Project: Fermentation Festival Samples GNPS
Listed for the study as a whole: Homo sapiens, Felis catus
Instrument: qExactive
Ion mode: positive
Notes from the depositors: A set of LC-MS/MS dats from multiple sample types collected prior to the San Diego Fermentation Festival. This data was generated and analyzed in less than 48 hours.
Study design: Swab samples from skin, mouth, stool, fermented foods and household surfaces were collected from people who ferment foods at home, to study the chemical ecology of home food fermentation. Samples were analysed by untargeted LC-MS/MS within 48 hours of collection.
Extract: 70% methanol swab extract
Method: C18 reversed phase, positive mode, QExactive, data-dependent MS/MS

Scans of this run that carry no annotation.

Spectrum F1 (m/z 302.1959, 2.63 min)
|Peak m/z|Relative intensity|
|---|---|
|209.1169|1.000|
|267.1586|0.666|
|249.1480|0.507|
|167.1064|0.167|
|231.1374|0.142|
|207.1379|0.099|
|189.1272|0.081|
|191.1064|0.075|
|155.1067|0.058|
|123.0805|0.057|

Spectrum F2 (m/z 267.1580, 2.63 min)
|Peak m/z|Relative intensity|
|---|---|
|209.1169|1.000|
|267.1568|0.680|
|249.1482|0.288|
|249.1119|0.169|
|191.1064|0.167|
|231.1377|0.125|
|167.1065|0.125|
|149.0960|0.118|
|207.1378|0.116|
|189.1272|0.114|

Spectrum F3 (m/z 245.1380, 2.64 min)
|Peak m/z|Relative intensity|
|---|---|
|125.0961|1.000|
|189.1119|0.626|
|245.1379|0.409|
|227.1274|0.282|
|171.1013|0.277|
|107.0857|0.197|
|135.0803|0.096|
|153.0908|0.089|
|143.1065|0.060|
|109.1014|0.044|

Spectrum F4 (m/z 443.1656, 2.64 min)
|Peak m/z|Relative intensity|
|---|---|
|233.0781|1.000|
|291.0337|0.431|
|273.0231|0.409|
|149.0596|0.343|
|247.0076|0.109|
|105.0337|0.089|
|187.0073|0.051|
|339.0899|0.047|
|295.1018|0.039|

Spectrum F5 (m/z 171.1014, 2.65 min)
|Peak m/z|Relative intensity|
|---|---|
|125.0961|1.000|
|107.0858|0.723|
|135.0805|0.100|
|111.0808|0.081|
|101.0963|0.059|
|153.0906|0.045|
|117.0699|0.045|
|109.1015|0.039|
|109.0648|0.037|
|171.1006|0.033|

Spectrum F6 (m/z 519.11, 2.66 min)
|Peak m/z|Relative intensity|
|---|---|
|501.0995|1.000|
|519.1095|0.738|
|181.0491|0.177|
|365.0843|0.140|
|167.0699|0.121|
|181.0860|0.109|
|299.0604|0.069|
|383.0925|0.068|
|309.1655|0.066|
|297.0641|0.064|

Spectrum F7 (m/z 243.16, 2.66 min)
|Peak m/z|Relative intensity|
|---|---|
|183.1378|1.000|
|165.1273|0.599|
|207.1378|0.541|
|137.1324|0.482|
|111.0807|0.430|
|123.1169|0.389|
|107.0859|0.385|
|147.1168|0.371|
|133.1012|0.370|
|105.0700|0.341|

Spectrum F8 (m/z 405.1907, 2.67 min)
|Peak m/z|Relative intensity|
|---|---|
|167.0701|1.000|
|193.0858|0.249|
|163.0751|0.191|
|405.1873|0.103|
|161.0596|0.103|
|131.0491|0.060|
|181.0856|0.058|
|107.0494|0.047|
|151.0752|0.041|
|187.0751|0.035|

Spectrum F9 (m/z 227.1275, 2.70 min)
|Peak m/z|Relative intensity|
|---|---|
|227.1274|1.000|
|125.0962|0.566|
|189.1118|0.265|
|121.1013|0.241|
|109.1015|0.236|
|107.0858|0.195|
|123.0806|0.174|
|151.1114|0.157|
|163.1116|0.151|
|171.1013|0.145|

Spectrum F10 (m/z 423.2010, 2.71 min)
|Peak m/z|Relative intensity|
|---|---|
|167.0701|1.000|
|193.0857|0.211|
|163.0751|0.156|
|423.1975|0.118|
|161.0594|0.093|
|131.0491|0.060|
|181.0855|0.051|
|149.0596|0.046|
|107.0494|0.045|
|151.0752|0.035|

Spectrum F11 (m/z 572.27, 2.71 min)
|Peak m/z|Relative intensity|
|---|---|
|167.0701|1.000|
|193.0857|0.336|
|163.0751|0.231|
|355.1534|0.112|
|181.0856|0.108|
|233.1168|0.070|
|161.0594|0.065|
|323.1270|0.053|
|151.0753|0.048|
|179.0699|0.047|

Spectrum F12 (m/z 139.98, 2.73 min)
|Peak m/z|Relative intensity|
|---|---|
|116.9663|1.000|
|139.9820|0.723|
|125.0234|0.037|

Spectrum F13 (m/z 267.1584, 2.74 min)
|Peak m/z|Relative intensity|
|---|---|
|209.1170|1.000|
|249.1481|0.363|
|267.1567|0.332|
|191.1064|0.291|
|167.1065|0.208|
|189.1272|0.193|
|207.1378|0.185|
|149.0959|0.182|
|231.1376|0.178|
|123.0806|0.149|

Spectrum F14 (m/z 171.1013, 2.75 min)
|Peak m/z|Relative intensity|
|---|---|
|125.0961|1.000|
|107.0858|0.556|
|135.0805|0.115|
|111.0804|0.044|
|101.0967|0.040|
|117.0701|0.024|
|137.0424|0.022|

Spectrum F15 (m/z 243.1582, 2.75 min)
|Peak m/z|Relative intensity|
|---|---|
|183.1378|1.000|
|165.1272|0.761|
|147.1166|0.498|
|137.1324|0.496|
|111.0806|0.362|
|105.0702|0.313|
|123.1170|0.313|
|107.0858|0.240|
|207.1375|0.174|
|121.1012|0.160|

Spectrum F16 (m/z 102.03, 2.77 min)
|Peak m/z|Relative intensity|
|---|---|
|102.0916|1.000|
|102.1279|0.517|
|102.0467|0.251|
|102.0637|0.061|

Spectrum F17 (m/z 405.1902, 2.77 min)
|Peak m/z|Relative intensity|
|---|---|
|167.0701|1.000|
|193.0857|0.232|
|163.0752|0.186|
|161.0595|0.091|
|131.0491|0.072|
|181.0858|0.061|
|107.0495|0.048|
|405.1858|0.042|
|151.0752|0.036|
|133.0649|0.036|

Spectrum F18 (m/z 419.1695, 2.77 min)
|Peak m/z|Relative intensity|
|---|---|
|330.1090|1.000|
|315.0855|0.479|
|167.0700|0.423|
|205.0856|0.358|
|217.0855|0.347|
|173.0594|0.287|
|247.0962|0.132|
|383.1485|0.124|
|343.1169|0.123|
|351.1220|0.082|

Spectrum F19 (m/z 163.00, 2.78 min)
|Peak m/z|Relative intensity|
|---|---|
|139.9820|1.000|
|116.9663|0.285|
|105.0337|0.089|
|119.0016|0.046|
|131.0491|0.039|
|100.9913|0.033|

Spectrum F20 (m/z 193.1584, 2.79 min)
|Peak m/z|Relative intensity|
|---|---|
|135.1167|1.000|
|193.1584|0.893|
|109.1014|0.553|
|175.1479|0.542|
|119.0856|0.465|
|133.1011|0.382|
|107.0857|0.299|
|121.1012|0.259|
|105.0701|0.185|
|137.0959|0.175|

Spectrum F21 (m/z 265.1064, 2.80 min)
|Peak m/z|Relative intensity|
|---|---|
|173.0595|1.000|
|205.0856|0.544|
|217.0855|0.494|
|145.0646|0.363|
|190.0621|0.211|
|203.0698|0.153|
|117.0699|0.086|
|235.0966|0.040|
|155.0603|0.028|
|187.0751|0.025|

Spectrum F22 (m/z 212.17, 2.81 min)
|Peak m/z|Relative intensity|
|---|---|
|150.0629|1.000|
|106.0371|0.409|
|105.0338|0.244|
|149.0596|0.228|
|136.1201|0.043|
|110.1048|0.038|
|109.1014|0.028|
|176.1513|0.025|

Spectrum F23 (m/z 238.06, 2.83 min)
|Peak m/z|Relative intensity|
|---|---|
|105.0338|1.000|
|149.0596|0.530|
|212.9842|0.182|
|150.9839|0.157|
|220.9891|0.071|
|182.9737|0.047|
|106.0371|0.033|
|194.9734|0.032|
|215.0389|0.029|
|150.0629|0.026|

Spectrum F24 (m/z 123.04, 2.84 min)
|Peak m/z|Relative intensity|
|---|---|
|105.0338|1.000|
|105.0703|0.020|

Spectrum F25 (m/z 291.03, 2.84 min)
|Peak m/z|Relative intensity|
|---|---|
|247.0076|1.000|
|273.0231|0.508|
|291.0337|0.496|
|220.9921|0.398|
|105.0337|0.311|
|261.0234|0.110|
|116.9664|0.055|
|202.9809|0.041|
|149.0597|0.030|
|105.0700|0.029|

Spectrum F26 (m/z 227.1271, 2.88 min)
|Peak m/z|Relative intensity|
|---|---|
|163.1115|1.000|
|121.1012|0.958|
|135.1167|0.610|
|123.0804|0.457|
|227.1271|0.438|
|145.1010|0.399|
|107.0858|0.373|
|121.0285|0.330|
|109.1013|0.322|
|181.1221|0.322|

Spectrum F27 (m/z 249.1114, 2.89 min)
|Peak m/z|Relative intensity|
|---|---|
|249.1114|1.000|
|187.0752|0.251|
|159.0803|0.248|
|161.0959|0.146|
|189.0907|0.138|
|131.0855|0.109|
|204.0779|0.106|
|231.1013|0.106|
|163.1115|0.071|
|191.1058|0.066|

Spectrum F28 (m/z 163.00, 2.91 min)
|Peak m/z|Relative intensity|
|---|---|
|139.9820|1.000|
|116.9663|0.228|
|105.0337|0.153|
|131.0491|0.043|

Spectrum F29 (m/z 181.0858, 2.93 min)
|Peak m/z|Relative intensity|
|---|---|
|105.0338|1.000|
|123.0441|0.387|
|171.0648|0.103|
|181.0846|0.103|
|135.0804|0.094|
|163.0752|0.084|
|121.1013|0.077|
|163.1114|0.053|
|121.0648|0.039|
|107.0858|0.038|

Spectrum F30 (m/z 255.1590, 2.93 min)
|Peak m/z|Relative intensity|
|---|---|
|169.0857|1.000|
|149.0595|0.356|
|141.0909|0.238|
|121.0285|0.144|
|209.1533|0.136|
|123.0806|0.135|
|151.0753|0.105|
|179.0700|0.094|
|105.0337|0.091|
|219.1375|0.079|

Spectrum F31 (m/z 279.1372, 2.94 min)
|Peak m/z|Relative intensity|
|---|---|
|225.0907|1.000|
|279.1337|0.794|
|107.0494|0.756|
|237.0906|0.749|
|211.0751|0.714|
|149.0231|0.504|
|185.0958|0.314|
|133.0646|0.282|
|131.0491|0.279|
|199.0751|0.235|

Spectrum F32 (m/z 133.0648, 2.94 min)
|Peak m/z|Relative intensity|
|---|---|
|133.0647|1.000|
|105.0702|0.570|
|103.0544|0.040|
|115.0544|0.022|
|131.0856|0.019|

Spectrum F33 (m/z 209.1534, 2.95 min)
|Peak m/z|Relative intensity|
|---|---|
|153.0908|1.000|
|109.1014|0.796|
|133.1011|0.723|
|149.0596|0.480|
|151.1115|0.451|
|107.0858|0.373|
|111.0807|0.357|
|173.1322|0.346|
|121.0648|0.321|
|123.0805|0.316|

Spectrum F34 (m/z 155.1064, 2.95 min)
|Peak m/z|Relative intensity|
|---|---|
|109.1014|1.000|
|137.0959|0.317|
|113.9638|0.273|
|155.1065|0.247|
|119.0857|0.168|
|127.1118|0.165|
|140.0466|0.165|
|123.0439|0.074|
|113.0600|0.071|
|111.0807|0.064|

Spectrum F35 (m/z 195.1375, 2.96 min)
|Peak m/z|Relative intensity|
|---|---|
|135.1166|1.000|
|177.1272|0.886|
|137.0960|0.762|
|159.1165|0.759|
|119.0856|0.682|
|107.0857|0.667|
|195.1377|0.470|
|135.0803|0.375|
|109.0649|0.329|
|133.1012|0.317|

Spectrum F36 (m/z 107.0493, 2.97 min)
|Peak m/z|Relative intensity|
|---|---|
|107.0494|1.000|
|105.0701|0.221|
|105.0449|0.011|

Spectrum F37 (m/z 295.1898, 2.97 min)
|Peak m/z|Relative intensity|
|---|---|
|153.0908|1.000|
|135.0803|0.615|
|193.1221|0.508|
|209.1168|0.489|
|295.1869|0.476|
|107.0858|0.450|
|149.1323|0.396|
|109.0650|0.317|
|211.1323|0.310|
|133.1012|0.302|

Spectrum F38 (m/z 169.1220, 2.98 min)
|Peak m/z|Relative intensity|
|---|---|
|123.1168|1.000|
|107.0858|0.942|
|151.1115|0.559|
|133.1010|0.502|
|141.1272|0.491|
|109.1014|0.445|
|169.1220|0.379|
|111.0442|0.305|
|105.0701|0.285|
|111.0806|0.271|

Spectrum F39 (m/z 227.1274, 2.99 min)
|Peak m/z|Relative intensity|
|---|---|
|163.1115|1.000|
|181.1221|0.652|
|111.0442|0.621|
|153.1272|0.555|
|135.1167|0.480|
|121.0285|0.454|
|227.1273|0.409|
|145.1010|0.299|
|191.1065|0.280|
|121.1013|0.262|

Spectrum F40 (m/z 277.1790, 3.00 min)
|Peak m/z|Relative intensity|
|---|---|
|125.0597|1.000|
|109.1014|0.565|
|133.1011|0.243|
|137.0959|0.216|
|107.0857|0.198|
|147.1166|0.191|
|159.1166|0.164|
|149.0957|0.161|
|119.0856|0.148|
|121.1013|0.140|

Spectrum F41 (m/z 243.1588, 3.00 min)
|Peak m/z|Relative intensity|
|---|---|
|123.1169|1.000|
|133.1012|0.701|
|187.1326|0.292|
|173.1322|0.230|
|207.1375|0.223|
|165.1272|0.222|
|111.0807|0.215|
|107.0859|0.190|
|151.1118|0.172|
|139.0754|0.170|

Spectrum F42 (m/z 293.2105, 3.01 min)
|Peak m/z|Relative intensity|
|---|---|
|127.1117|1.000|
|107.0858|0.992|
|123.0805|0.946|
|153.0909|0.913|
|147.1167|0.908|
|135.1168|0.873|
|125.0962|0.837|
|133.1012|0.826|
|109.1014|0.764|
|119.0856|0.760|

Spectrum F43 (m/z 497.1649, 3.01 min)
|Peak m/z|Relative intensity|
|---|---|
|151.0389|1.000|
|185.0807|0.153|
|169.0493|0.117|
|295.0807|0.073|
|153.0544|0.051|
|125.0598|0.047|
|275.0913|0.037|
|109.0287|0.025|

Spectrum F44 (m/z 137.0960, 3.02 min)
|Peak m/z|Relative intensity|
|---|---|
|137.0960|1.000|
|109.1014|0.502|
|119.0856|0.351|
|109.0650|0.119|
|122.0362|0.048|
|117.0699|0.034|
|107.0857|0.029|
|119.0491|0.013|
|122.0724|0.012|

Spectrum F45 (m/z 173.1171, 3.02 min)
|Peak m/z|Relative intensity|
|---|---|
|109.1014|1.000|
|155.1064|0.940|
|113.0962|0.823|
|137.0959|0.767|
|131.0854|0.638|
|119.0856|0.555|
|145.1008|0.310|
|150.0140|0.247|
|113.0600|0.176|
|158.1086|0.133|

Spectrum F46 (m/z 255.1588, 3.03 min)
|Peak m/z|Relative intensity|
|---|---|
|169.0857|1.000|
|149.0596|0.761|
|141.0908|0.256|
|105.0337|0.154|
|209.1534|0.125|
|123.0805|0.103|
|151.0752|0.095|
|121.0285|0.080|
|179.0699|0.045|
|191.1429|0.043|

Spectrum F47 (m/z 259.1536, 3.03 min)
|Peak m/z|Relative intensity|
|---|---|
|139.1116|1.000|
|203.1275|0.739|
|121.1013|0.724|
|259.1527|0.361|
|149.0960|0.117|
|185.1170|0.112|
|111.1171|0.107|
|241.1423|0.097|
|107.0859|0.069|
|156.1097|0.062|

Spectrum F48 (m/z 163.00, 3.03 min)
|Peak m/z|Relative intensity|
|---|---|
|139.9820|1.000|
|116.9663|0.240|
|105.0337|0.112|
|131.0490|0.027|

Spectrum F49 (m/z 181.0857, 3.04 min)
|Peak m/z|Relative intensity|
|---|---|
|105.0338|1.000|
|123.0441|0.820|
|135.0804|0.191|
|163.0750|0.156|
|121.1013|0.146|
|181.0854|0.125|
|163.1114|0.086|
|107.0858|0.077|
|135.1166|0.071|
|139.9818|0.067|

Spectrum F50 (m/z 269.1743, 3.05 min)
|Peak m/z|Relative intensity|
|---|---|
|183.1015|1.000|
|233.1532|0.531|
|123.0806|0.402|
|127.1118|0.284|
|137.0959|0.256|
|165.0909|0.236|
|119.0856|0.198|
|145.1011|0.188|
|155.1063|0.187|
|107.0858|0.154|

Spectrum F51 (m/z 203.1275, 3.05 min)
|Peak m/z|Relative intensity|
|---|---|
|139.1116|1.000|
|121.1013|0.773|
|203.1272|0.282|
|119.0856|0.217|
|147.1166|0.204|
|107.0859|0.158|
|109.1015|0.156|
|133.1014|0.155|
|105.0702|0.125|
|111.1171|0.102|

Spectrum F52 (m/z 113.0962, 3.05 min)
|Peak m/z|Relative intensity|
|---|---|
|113.0963|1.000|
|104.0238|0.048|

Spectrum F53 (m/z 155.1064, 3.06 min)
|Peak m/z|Relative intensity|
|---|---|
|109.1014|1.000|
|137.0959|0.381|
|119.0856|0.301|
|155.1064|0.291|
|127.1119|0.213|
|113.0599|0.150|
|113.9637|0.104|
|101.0601|0.077|
|109.0650|0.044|
|113.0964|0.033|

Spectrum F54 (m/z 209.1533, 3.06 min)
|Peak m/z|Relative intensity|
|---|---|
|153.0908|1.000|
|109.1014|0.921|
|133.1011|0.680|
|173.1323|0.374|
|107.0858|0.355|
|151.1115|0.353|
|111.0806|0.346|
|127.0753|0.331|
|109.0650|0.259|
|209.1535|0.258|

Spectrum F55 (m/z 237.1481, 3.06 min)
|Peak m/z|Relative intensity|
|---|---|
|139.0752|1.000|
|237.1476|0.814|
|151.0752|0.768|
|219.1376|0.599|
|127.1119|0.289|
|149.0960|0.250|
|121.1013|0.207|
|123.0805|0.204|
|109.0650|0.196|
|107.0859|0.174|

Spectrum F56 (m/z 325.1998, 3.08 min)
|Peak m/z|Relative intensity|
|---|---|
|325.1981|1.000|
|289.1794|0.231|
|123.0806|0.217|
|209.1149|0.194|
|307.1874|0.192|
|107.0857|0.167|
|109.0650|0.162|
|125.0961|0.151|
|149.0955|0.130|
|137.0962|0.129|

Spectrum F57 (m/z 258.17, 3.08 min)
|Peak m/z|Relative intensity|
|---|---|
|155.1065|1.000|
|104.0709|0.247|
|137.0959|0.236|
|119.0856|0.151|
|109.1014|0.145|
|222.1484|0.097|
|240.1592|0.078|
|113.0598|0.034|
|181.1217|0.028|
|101.0602|0.028|

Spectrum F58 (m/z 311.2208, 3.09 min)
|Peak m/z|Relative intensity|
|---|---|
|127.1117|1.000|
|125.0961|0.731|
|189.1272|0.704|
|123.0806|0.694|
|107.0857|0.673|
|155.1064|0.594|
|225.1118|0.528|
|165.1272|0.454|
|149.0959|0.436|
|175.1480|0.401|

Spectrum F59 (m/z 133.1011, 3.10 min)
|Peak m/z|Relative intensity|
|---|---|
|133.1012|1.000|
|105.0702|0.816|
|131.0854|0.063|

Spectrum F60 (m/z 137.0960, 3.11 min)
|Peak m/z|Relative intensity|
|---|---|
|137.0960|1.000|
|109.1014|0.493|
|119.0857|0.352|
|109.0651|0.111|
|117.0701|0.042|
|122.0363|0.031|
|107.0858|0.026|
